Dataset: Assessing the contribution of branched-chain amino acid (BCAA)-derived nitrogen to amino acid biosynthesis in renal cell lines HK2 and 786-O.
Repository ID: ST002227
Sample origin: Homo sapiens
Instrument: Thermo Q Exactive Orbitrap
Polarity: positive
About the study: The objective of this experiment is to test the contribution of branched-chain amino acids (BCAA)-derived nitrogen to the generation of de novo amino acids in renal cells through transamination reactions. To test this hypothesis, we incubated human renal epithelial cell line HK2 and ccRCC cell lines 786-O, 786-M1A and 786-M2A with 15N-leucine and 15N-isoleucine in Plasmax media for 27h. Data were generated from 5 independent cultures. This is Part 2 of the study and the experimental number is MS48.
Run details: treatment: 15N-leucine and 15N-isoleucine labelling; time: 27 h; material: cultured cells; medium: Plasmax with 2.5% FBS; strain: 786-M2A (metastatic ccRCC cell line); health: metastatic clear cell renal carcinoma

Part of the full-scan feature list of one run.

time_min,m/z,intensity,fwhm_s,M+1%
2.62,226.123,2.1e5,5,-
2.62,116.070,2.1e5,13,-
2.62,237.123,2.0e5,6,-
2.62,342.201,1.7e5,9,-
2.62,193.133,1.6e5,28,-
2.62,257.098,1.6e5,10,-
2.62,156.101,1.4e5,18,-
2.62,252.143,1.0e5,8,-
2.62,152.070,9.7e4,8,-
2.64,167.086,1.2e6,5,-
2.64,204.122,1.1e6,6,-
2.64,213.073,1.0e6,8,-
2.64,167.092,9.9e5,6,-
2.64,196.063,9.0e5,6,-
2.64,215.138,7.1e5,5,-
2.64,130.086,5.1e5,64,-
2.64,242.117,4.9e5,5,-
2.64,226.128,4.8e5,6,-
2.64,273.094,4.8e5,5,-
2.64,231.083,4.8e5,8,-
2.64,139.050,4.8e5,6,-
2.64,217.154,4.3e5,5,-
2.64,259.103,4.2e5,5,-
2.64,340.356,3.8e5,5,-
2.64,181.107,3.8e5,5,-
2.64,245.062,3.6e5,4,-
2.64,147.076,3.5e5,6,-
2.64,170.092,3.5e5,6,-
2.64,218.045,3.1e5,5,-
2.64,214.082,3.1e5,5,-
2.64,231.072,3.1e5,9,-
2.64,248.104,3.0e5,5,-
2.64,198.112,2.7e5,8,-
2.64,165.113,2.7e5,10,-
2.64,163.096,2.6e5,5,-
2.64,191.091,2.6e5,9,-
2.64,131.016,2.3e5,5,-
2.64,231.170,2.1e5,5,-
2.64,210.110,2.1e5,7,-
2.64,188.127,2.1e5,7,-
2.64,186.094,1.9e5,6,-
2.64,258.169,1.8e5,6,-
2.64,188.066,1.8e5,5,-
2.64,225.123,1.8e5,6,-
2.64,440.147,1.8e5,5,-
2.64,100.080,1.8e5,6,-
2.64,102.037,1.6e5,5,-
2.64,157.097,1.6e5,5,-
2.64,144.138,1.6e5,8,-
2.64,154.086,1.5e5,8,-
2.64,97.039,1.5e5,49,-
2.64,372.346,1.3e5,9,-
2.64,140.070,1.3e5,10,-
2.64,208.117,1.2e5,13,-
2.64,189.123,1.1e5,8,-
2.64,419.314,1.1e5,49,-
2.64,168.101,1.1e5,6,-
2.64,383.216,1.0e5,45,-
2.64,117.102,9.3e4,36,-
2.66,271.074,1.1e6,8,14
2.66,121.039,4.2e5,8,-
2.66,168.065,4.0e5,8,-
2.66,172.096,3.3e5,41,-
2.66,240.107,2.8e5,6,-
2.66,302.195,2.5e5,5,-
2.66,150.054,2.2e5,8,-
2.66,380.255,1.9e5,6,-
2.66,286.309,1.3e5,8,-
2.66,173.092,1.3e5,10,-
2.66,188.091,1.2e5,8,-
2.66,193.094,1.1e5,22,-
2.66,112.075,9.6e4,26,-
2.68,128.953,8.9e5,6,-
2.68,203.138,6.2e5,11,-
2.68,216.066,5.9e5,26,-
2.68,269.052,3.7e5,6,-
2.68,250.050,3.3e5,9,-
2.68,250.092,3.2e5,6,-
2.68,304.211,2.9e5,13,-
2.68,335.024,1.8e5,5,-
2.68,128.070,1.6e5,41,-
2.68,153.102,1.2e5,11,-
2.68,111.055,9.5e4,15,-
2.68,91.052,8.4e4,8,-
2.70,158.081,1.9e5,41,-
2.70,106.086,1.8e5,35,-
2.70,261.159,1.2e5,15,-
2.70,145.979,1.0e5,9,-
2.70,369.350,9.3e4,10,-
2.70,212.105,8.7e4,10,-
2.72,98.984,5.9e5,23,-
2.72,160.096,1.4e5,36,-
2.72,227.102,1.1e5,64,-
2.72,419.239,9.1e4,6,-
2.74,145.097,8.3e4,9,-
2.77,146.165,8.3e5,37,8
2.77,220.080,1.5e5,23,-
2.77,252.108,1.4e5,9,-
2.77,90.055,1.2e5,6,-
2.77,158.096,1.2e5,13,-
2.77,236.148,9.1e4,6,-
2.77,432.067,9.0e4,15,-
2.79,241.203,1.8e5,14,-
2.81,310.329,1.5e5,23,-
2.81,139.086,1.2e5,55,-
2.81,137.079,9.0e4,64,-
2.81,571.459,8.9e4,14,-
2.83,220.126,6.7e5,15,-
2.83,150.112,4.9e5,21,-
2.83,304.073,1.7e5,17,-
2.83,159.062,1.6e5,9,-
2.83,242.110,1.1e5,10,-
2.83,103.086,8.9e4,14,-
2.85,453.186,4.0e5,12,22
2.85,242.086,1.8e5,14,-
2.85,236.072,1.7e5,15,-
2.85,129.138,1.1e5,35,-
2.85,306.253,1.1e5,44,-
2.85,104.107,1.1e5,5,-
2.85,370.045,9.8e4,21,-
2.85,243.096,9.6e4,17,-
2.85,406.201,8.5e4,40,-
2.87,184.096,8.2e5,15,-
2.87,134.027,8.0e5,15,-
2.87,309.325,7.2e5,22,-
2.87,221.115,4.4e5,15,-
2.87,264.081,3.2e5,15,-
2.87,90.055,2.6e5,17,-
2.87,173.080,2.5e5,16,-
2.87,323.094,2.2e5,18,-
2.87,196.080,1.5e5,48,-
2.87,323.180,1.5e5,18,-
2.87,91.053,1.3e5,18,-
2.87,304.284,1.1e5,12,-
2.90,324.090,8.9e5,15,11
2.90,461.209,3.4e5,10,22
2.90,246.113,3.1e5,15,-
2.90,346.072,2.0e5,19,-
2.90,85.027,1.7e5,9,-
2.90,304.281,1.3e5,19,-
2.92,258.073,4.7e5,18,-
2.92,233.151,2.9e5,12,-
2.92,174.992,2.1e5,89,-
2.92,430.070,9.8e4,31,-
2.92,98.022,9.7e4,7,-
2.92,245.117,8.9e4,13,-
2.94,305.123,7.4e5,17,19
2.94,98.984,5.6e5,9,-
2.94,220.100,2.0e5,13,-
2.94,220.138,1.8e5,10,-
2.94,302.283,1.1e5,22,-
2.94,212.084,1.0e5,34,-
2.96,122.081,1.2e5,44,-
2.96,684.200,8.6e4,28,-
2.98,142.086,1.7e5,40,-
3.00,274.164,3.3e5,13,21
3.00,132.065,2.5e5,20,-
3.00,315.157,8.8e4,26,-
3.02,267.076,2.3e5,16,-
3.02,348.325,1.8e5,21,-
3.02,254.159,1.4e5,12,-
3.02,247.143,1.3e5,10,-
3.02,230.138,1.0e5,19,-
3.02,139.049,9.7e4,10,-
3.02,350.986,8.8e4,27,-
3.05,100.112,1.1e6,32,-
3.05,245.094,8.0e5,16,-
3.05,176.091,1.4e5,36,-
3.05,112.120,1.3e5,19,-
3.05,171.076,1.1e5,23,-
3.05,254.172,9.0e4,31,-
3.05,88.050,8.7e4,17,-
3.07,198.087,5.5e5,17,-
3.07,344.033,2.5e5,39,-
3.07,214.098,1.6e5,31,-
3.07,129.127,1.0e5,16,-
3.07,348.989,9.5e4,25,-
3.07,129.077,8.6e4,22,-
3.09,98.984,6.2e5,14,-
3.09,276.180,5.8e5,14,13
3.09,187.057,3.4e5,18,-
3.09,172.133,2.0e5,15,-
3.09,147.065,9.6e4,15,-
3.11,182.102,4.0e5,17,-
3.11,332.004,2.9e5,37,-
3.11,358.367,1.1e5,21,-
3.11,202.921,1.1e5,26,-
3.13,269.100,9.3e5,12,9
3.13,165.075,4.1e5,17,-
3.13,234.917,3.4e5,55,-
3.13,144.065,1.4e5,21,-
3.13,200.091,1.1e5,13,-
3.13,212.105,9.9e4,22,-
3.15,146.081,1.3e5,21,-
3.18,274.909,1.8e5,35,-
3.18,144.927,1.2e5,18,-
3.18,208.063,1.1e5,14,-
3.20,281.294,5.8e5,27,20
3.20,112.050,1.4e5,18,-
3.22,169.033,1.6e5,10,-
3.22,316.187,8.3e4,26,-
3.24,115.069,2.5e5,7,-
3.24,197.153,8.3e4,26,-
3.26,213.159,9.0e4,19,-
3.28,86.096,1.3e5,13,-
3.31,260.148,3.2e5,9,-
3.31,162.076,2.7e5,22,-
3.31,120.065,1.1e5,16,-
3.31,115.051,8.8e4,4,-
3.33,103.955,2.7e5,175,-
3.33,226.068,9.6e4,7,-
3.35,137.058,3.6e5,9,-
3.35,345.086,3.1e5,21,-
3.35,141.065,2.6e5,15,-
3.35,96.044,1.5e5,12,-
3.35,126.066,1.4e5,14,-
3.35,138.055,1.0e5,10,-
3.35,115.051,8.7e4,5,-
3.37,141.113,1.1e6,30,-
3.37,145.985,4.3e5,63,-
3.37,218.129,2.7e5,17,-
3.37,219.136,2.0e5,10,-
3.39,114.052,6.2e5,6,-
3.39,114.060,4.0e5,10,-
3.39,114.100,2.8e5,6,-
3.39,85.027,1.4e5,8,-
3.39,401.311,9.8e4,6,-
3.41,114.069,8.2e5,13,-
3.41,114.077,5.5e5,6,-
3.41,114.099,4.2e5,8,-
3.41,114.072,3.8e5,11,-
3.41,155.092,1.9e5,6,-
3.41,289.046,1.4e5,9,-
3.41,333.176,1.2e5,11,-
3.41,242.151,8.9e4,41,-
3.43,152.022,3.8e5,14,-
3.43,228.122,3.3e5,12,-
3.43,168.945,2.1e5,53,-
3.43,297.241,8.6e4,8,-
3.45,177.074,6.2e5,15,-
3.45,352.196,4.2e5,13,23
3.45,217.014,2.4e5,12,-
3.45,440.065,2.4e5,13,-
3.45,86.071,2.3e5,12,-
3.45,442.062,2.1e5,12,-
3.45,95.060,1.3e5,22,-
3.45,158.030,1.3e5,10,-
3.45,85.027,1.2e5,13,-
3.45,219.012,1.2e5,9,-
3.45,250.117,1.1e5,9,-
3.48,229.154,4.3e5,19,-
3.48,344.033,2.3e5,178,-
3.48,142.116,1.2e5,8,-
3.48,109.076,8.4e4,11,-
3.50,100.112,1.1e6,40,-
3.50,111.117,1.1e6,42,-
3.50,98.984,6.2e5,19,-
3.50,114.075,1.9e5,14,-
3.50,219.136,1.5e5,5,-
3.50,218.110,9.4e4,18,-
3.52,147.114,1.3e5,13,-
3.52,137.068,1.3e5,8,-
3.52,300.289,9.4e4,20,-
3.52,85.047,8.8e4,12,-
3.54,114.077,4.2e5,5,-
3.54,208.063,1.3e5,10,-
3.54,144.138,1.3e5,10,-
3.54,131.106,9.6e4,33,-
3.54,138.091,8.9e4,13,-
3.56,139.017,5.1e5,168,-
3.56,302.304,1.2e5,12,-
3.56,307.142,8.5e4,8,-
3.58,325.153,3.7e5,22,-
3.58,166.077,2.0e5,10,-
3.58,166.063,1.7e5,10,-
3.58,263.109,1.2e5,9,-
3.58,614.481,1.2e5,47,-
3.58,175.107,1.1e5,10,-
3.58,237.195,1.0e5,26,-
3.58,244.117,8.8e4,36,-
3.58,356.006,8.7e4,15,-
3.60,320.294,4.0e5,30,29
3.60,158.092,1.6e5,13,-
3.60,492.085,1.3e5,14,-
3.60,158.117,1.1e5,28,-
3.60,120.094,9.0e4,9,-
3.60,115.075,8.5e4,6,-
3.63,276.180,5.9e5,17,12
3.63,131.049,3.5e5,6,-
3.63,237.086,1.5e5,13,-
3.63,139.050,1.1e5,10,-
3.63,123.040,8.5e4,22,-
3.65,118.065,4.8e5,14,-
3.65,210.049,4.6e5,14,-
3.65,149.059,3.3e5,12,-
3.65,214.098,2.4e5,24,-
3.65,107.049,2.4e5,13,-
3.65,228.268,1.5e5,41,-
3.65,212.104,1.4e5,18,-
3.65,421.136,1.4e5,8,-
3.65,404.217,1.2e5,13,-
3.65,215.093,1.2e5,23,-
3.65,237.169,1.1e5,13,-
3.65,212.127,9.9e4,24,-
3.67,207.112,9.2e5,12,10
3.67,88.075,5.9e5,22,-
3.67,118.049,3.7e5,19,-
3.67,144.080,3.2e5,14,-
3.67,190.086,3.0e5,13,-
3.67,167.083,2.0e5,13,-
3.67,212.105,1.3e5,22,-
3.67,494.083,1.2e5,12,-
3.67,76.039,1.1e5,19,-
3.67,246.133,1.1e5,23,-
3.69,250.042,2.9e5,17,-
3.69,137.081,1.8e5,8,-
3.69,316.013,1.5e5,15,-
3.69,397.110,1.5e5,9,-
3.69,281.139,1.3e5,9,-
3.69,253.263,1.1e5,22,-
3.69,303.121,9.0e4,5,-
3.69,91.054,8.9e4,13,-
3.69,159.076,8.5e4,15,-
3.71,228.097,5.5e5,24,13
3.71,142.086,1.6e5,42,-
3.71,300.200,1.1e5,10,-
3.71,258.080,1.0e5,12,-
3.71,195.048,9.0e4,9,-
3.73,159.062,4.7e5,17,-
3.73,166.143,1.5e5,14,-
3.75,315.157,1.2e5,23,-
3.75,212.086,1.2e5,23,-
3.75,215.077,1.0e5,10,-
3.78,139.097,4.0e5,14,-
3.78,227.138,3.3e5,31,-
3.78,114.055,1.1e5,12,-
3.78,383.216,9.2e4,18,-
3.80,112.112,5.7e5,12,-
3.80,191.110,1.9e5,33,-
3.80,201.123,1.4e5,35,-
3.82,98.984,6.3e5,21,-
3.84,118.086,8.5e5,8,-
3.84,198.087,2.0e5,19,-
3.84,137.045,1.8e5,13,-
3.84,527.433,1.0e5,27,-
3.84,342.201,9.4e4,23,-
3.86,338.265,1.2e5,27,-
3.86,200.200,1.0e5,37,-
3.86,184.081,9.1e4,33,-
3.88,187.107,2.1e5,29,-
3.88,219.097,1.8e5,17,-
3.88,159.027,1.5e5,14,-
3.88,146.081,9.3e4,36,-
3.90,171.076,2.4e5,19,-
3.90,148.096,1.3e5,33,-
3.90,179.048,1.3e5,28,-
3.90,219.085,1.0e5,11,-
3.90,250.987,8.9e4,19,-
3.90,195.995,8.4e4,22,-
3.93,262.164,1.1e6,22,13
3.93,88.075,5.6e5,6,-
3.93,187.999,1.1e5,28,-
3.95,204.112,2.2e5,26,-
3.95,138.066,1.5e5,155,-
3.95,88.050,9.0e4,12,-
3.97,205.119,9.5e4,9,-
3.99,430.070,9.5e4,18,-
3.99,301.140,8.3e4,18,-
4.01,309.202,3.2e5,26,-
4.01,133.104,2.2e5,10,-
4.01,348.989,1.7e5,12,-
4.01,350.986,1.3e5,14,-
4.01,254.172,9.7e4,17,-
4.01,316.187,9.0e4,31,-
4.03,112.050,9.9e5,18,-
4.03,102.066,3.6e5,12,-
4.03,121.072,3.0e5,9,-
4.05,250.079,3.3e5,13,-
4.05,117.102,9.1e4,26,-
4.10,259.078,1.4e5,27,-
4.10,113.047,1.1e5,17,-
4.10,224.185,8.3e4,35,-
4.12,100.112,1.0e6,5,-
4.12,88.075,7.3e5,27,-
4.12,205.119,2.2e5,17,-
4.12,217.117,1.9e5,29,-
4.12,458.101,1.7e5,14,-
4.12,460.099,1.6e5,15,-
4.12,210.169,1.0e5,23,-
4.14,116.107,1.4e5,5,-
4.14,256.174,8.5e4,40,-
4.16,120.080,4.8e5,22,-
4.16,204.153,4.0e5,8,-
4.16,173.128,3.7e5,15,-
4.16,204.087,2.0e5,10,-
4.16,370.232,1.9e5,18,-
4.16,133.114,1.7e5,11,-
4.16,342.201,1.3e5,13,-
4.16,204.144,1.1e5,9,-
4.18,129.102,3.9e5,13,-
